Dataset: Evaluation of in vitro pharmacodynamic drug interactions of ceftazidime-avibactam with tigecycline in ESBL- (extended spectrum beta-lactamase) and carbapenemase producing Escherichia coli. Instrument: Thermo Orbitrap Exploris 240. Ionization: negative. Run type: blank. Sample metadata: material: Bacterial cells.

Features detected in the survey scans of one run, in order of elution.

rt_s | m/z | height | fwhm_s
23 | 165.906 | 9.4e4 | 7
23 | 166.908 | 7.4e4 | 7
23 | 92.026 | 1.7e6 | 3
23 | 114.936 | 1.7e6 | 5
23 | 68.014 | 1.6e6 | 3
23 | 171.068 | 1.6e6 | 3
23 | 120.057 | 1.5e6 | 3
23 | 118.041 | 1.5e6 | 3
23 | 157.052 | 1.4e6 | 3
23 | 131.036 | 1.4e6 | 3
23 | 133.052 | 1.3e6 | 3
23 | 159.068 | 1.3e6 | 3
23 | 82.030 | 1.2e6 | 3
23 | 105.046 | 1.1e6 | 3
23 | 148.052 | 1.0e6 | 3
23 | 186.079 | 1.0e6 | 3
23 | 123.057 | 9.0e5 | 3
23 | 163.063 | 9.0e5 | 3
23 | 147.068 | 8.8e5 | 3
23 | 97.041 | 8.7e5 | 3
23 | 65.999 | 7.9e5 | 3
23 | 136.052 | 7.9e5 | 3
23 | 150.067 | 7.7e5 | 3
23 | 138.067 | 7.5e5 | 3
23 | 116.026 | 7.5e5 | 3
23 | 121.052 | 7.4e5 | 3
23 | 134.036 | 7.2e5 | 3
23 | 110.036 | 7.1e5 | 3
23 | 144.057 | 6.9e5 | 3
23 | 104.026 | 6.2e5 | 3
23 | 122.036 | 5.7e5 | 3
23 | 134.073 | 5.5e5 | 3
23 | 96.057 | 5.5e5 | 3
23 | 66.010 | 5.3e5 | 4
23 | 108.057 | 5.3e5 | 3
23 | 90.010 | 5.1e5 | 3
23 | 107.025 | 4.9e5 | 3
23 | 161.083 | 4.8e5 | 3
23 | 162.067 | 4.5e5 | 3
23 | 177.078 | 4.3e5 | 3
23 | 189.078 | 4.0e5 | 3
23 | 146.073 | 3.8e5 | 3
23 | 185.083 | 3.7e5 | 3
23 | 81.046 | 3.5e5 | 3
23 | 210.079 | 3.5e5 | 3
23 | 184.063 | 3.3e5 | 3
23 | 107.038 | 3.3e5 | 3
23 | 212.094 | 3.3e5 | 7
23 | 142.041 | 3.1e5 | 3
23 | 121.041 | 2.8e5 | 3
23 | 149.047 | 2.7e5 | 3
23 | 158.073 | 2.7e5 | 3
23 | 216.089 | 2.5e5 | 3
23 | 160.052 | 2.5e5 | 3
23 | 169.052 | 2.4e5 | 3
23 | 237.090 | 2.4e5 | 3
23 | 160.063 | 2.3e5 | 3
23 | 93.010 | 2.3e5 | 4
23 | 158.047 | 2.3e5 | 5
23 | 106.056 | 2.3e5 | 3
23 | 161.047 | 2.2e5 | 3
23 | 117.021 | 2.2e5 | 3
23 | 146.036 | 2.2e5 | 3
23 | 108.020 | 2.1e5 | 3
23 | 133.041 | 2.0e5 | 3
23 | 137.036 | 2.0e5 | 3
23 | 155.036 | 1.9e5 | 3
23 | 89.015 | 1.8e5 | 3
23 | 143.037 | 1.8e5 | 3
23 | 174.067 | 1.8e5 | 3
23 | 191.094 | 1.8e5 | 7
23 | 135.068 | 1.8e5 | 3
23 | 135.057 | 1.8e5 | 3
23 | 211.074 | 1.7e5 | 5
23 | 94.041 | 1.6e5 | 3
23 | 243.100 | 1.5e5 | 3
23 | 203.094 | 1.5e5 | 4
23 | 80.025 | 1.4e5 | 3
23 | 192.078 | 1.4e5 | 3
23 | 111.057 | 1.3e5 | 3
23 | 119.062 | 1.3e5 | 3
23 | 123.068 | 1.3e5 | 3
23 | 119.025 | 1.3e5 | 6
23 | 93.046 | 1.1e5 | 4
23 | 64.019 | 1.1e5 | 4
23 | 119.036 | 1.1e5 | 4
23 | 151.051 | 1.1e5 | 5
23 | 117.046 | 1.1e5 | 2
23 | 170.073 | 9.4e4 | 14
23 | 146.047 | 9.1e4 | 4
23 | 141.067 | 8.6e4 | 4
23 | 149.083 | 8.3e4 | 2
23 | 217.085 | 7.6e4 | 10
23 | 151.063 | 7.5e4 | 14
23 | 122.073 | 7.5e4 | 5
23 | 269.116 | 7.2e4 | 7
23 | 199.082 | 7.2e4 | 4
23 | 240.089 | 6.9e4 | 25
23 | 77.015 | 6.8e4 | 5
23 | 154.062 | 6.8e4 | 7
23 | 217.073 | 6.5e4 | 16
23 | 254.116 | 6.1e4 | 14
23 | 174.087 | 6.1e4 | 12
23 | 226.093 | 5.9e4 | 10
23 | 176.094 | 5.8e4 | 5
23 | 222.079 | 5.8e4 | 12
23 | 179.094 | 5.7e4 | 12
24 | 269.856 | 1.4e5 | 11
24 | 338.774 | 8.1e4 | 22
24 | 189.838 | 6.8e4 | 14
24 | 61.988 | 1.5e6 | 4
24 | 136.863 | 4.4e5 | 4
25 | 343.772 | 1.7e5 | 5
25 | 341.774 | 8.8e4 | 6
27 | 254.839 | 5.3e5 | 4
27 | 243.875 | 2.8e5 | 5
27 | 245.873 | 1.9e5 | 4
27 | 196.947 | 1.2e5 | 4
27 | 345.770 | 1.2e5 | 9
27 | 190.919 | 5.6e4 | 5
28 | 136.863 | 4.6e5 | 4
28 | 121.030 | 1.3e5 | 6
28 | 236.953 | 6.8e4 | 21
28 | 334.778 | 6.6e4 | 21
28 | 195.906 | 5.6e4 | 12
29 | 61.018 | 1.8e6 | 2
29 | 132.057 | 1.3e6 | 2
29 | 145.052 | 1.3e6 | 2
29 | 124.052 | 1.0e6 | 4
29 | 114.936 | 1.0e6 | 3
29 | 107.036 | 1.0e6 | 4
29 | 130.041 | 8.7e5 | 2
29 | 120.057 | 8.1e5 | 4
29 | 157.052 | 7.8e5 | 3
29 | 118.041 | 7.3e5 | 4
29 | 133.052 | 6.8e5 | 4
29 | 105.046 | 5.8e5 | 4
29 | 131.037 | 5.5e5 | 4
29 | 148.052 | 4.7e5 | 4
29 | 147.068 | 4.6e5 | 4
29 | 110.036 | 4.2e5 | 4
29 | 136.052 | 4.2e5 | 4
29 | 150.067 | 3.9e5 | 4
29 | 116.026 | 3.6e5 | 2
29 | 144.057 | 3.6e5 | 3
29 | 134.073 | 3.6e5 | 4
29 | 138.067 | 3.3e5 | 4
29 | 96.057 | 3.3e5 | 4
29 | 104.026 | 2.7e5 | 4
29 | 81.046 | 2.2e5 | 4
29 | 146.073 | 2.1e5 | 4
29 | 107.038 | 1.8e5 | 2
29 | 204.089 | 1.2e5 | 4
29 | 92.034 | 1.1e5 | 2
29 | 182.048 | 9.8e4 | 3
29 | 155.037 | 9.4e4 | 6
29 | 123.068 | 6.8e4 | 15
29 | 154.062 | 5.7e4 | 14
30 | 121.030 | 1.2e5 | 8
30 | 333.882 | 1.1e5 | 4
30 | 181.052 | 8.0e4 | 18
30 | 322.918 | 6.6e4 | 5
31 | 114.936 | 8.7e5 | 4
32 | 154.943 | 7.5e5 | 3
32 | 156.941 | 3.2e5 | 3
32 | 194.949 | 1.9e5 | 3
32 | 243.875 | 1.4e5 | 3
32 | 165.907 | 9.0e4 | 6
32 | 341.774 | 6.1e4 | 7
33 | 136.863 | 4.2e5 | 4
33 | 196.063 | 1.6e5 | 3
34 | 149.083 | 6.0e4 | 8
36 | 61.988 | 1.6e6 | 13
36 | 136.863 | 4.2e5 | 7
37 | 89.015 | 1.4e5 | 6
37 | 134.060 | 1.3e5 | 8
37 | 140.047 | 9.7e4 | 16
37 | 123.020 | 8.6e4 | 4
37 | 125.072 | 7.3e4 | 7
37 | 100.041 | 5.6e4 | 5
38 | 145.052 | 1.5e6 | 6
38 | 132.057 | 1.4e6 | 8
38 | 124.052 | 1.4e6 | 8
38 | 114.936 | 1.4e6 | 5
38 | 107.036 | 1.3e6 | 5
38 | 92.025 | 1.2e6 | 6
38 | 68.014 | 1.1e6 | 3
38 | 130.041 | 1.1e6 | 7
38 | 120.057 | 9.6e5 | 8
38 | 118.041 | 8.9e5 | 8
38 | 133.052 | 8.7e5 | 8
38 | 131.036 | 8.2e5 | 5
38 | 67.030 | 7.9e5 | 8
38 | 82.030 | 7.5e5 | 8
38 | 105.046 | 6.1e5 | 8
38 | 65.999 | 6.0e5 | 8
38 | 148.052 | 5.5e5 | 8
38 | 97.041 | 5.4e5 | 8
38 | 147.068 | 5.3e5 | 8
38 | 123.057 | 5.2e5 | 6
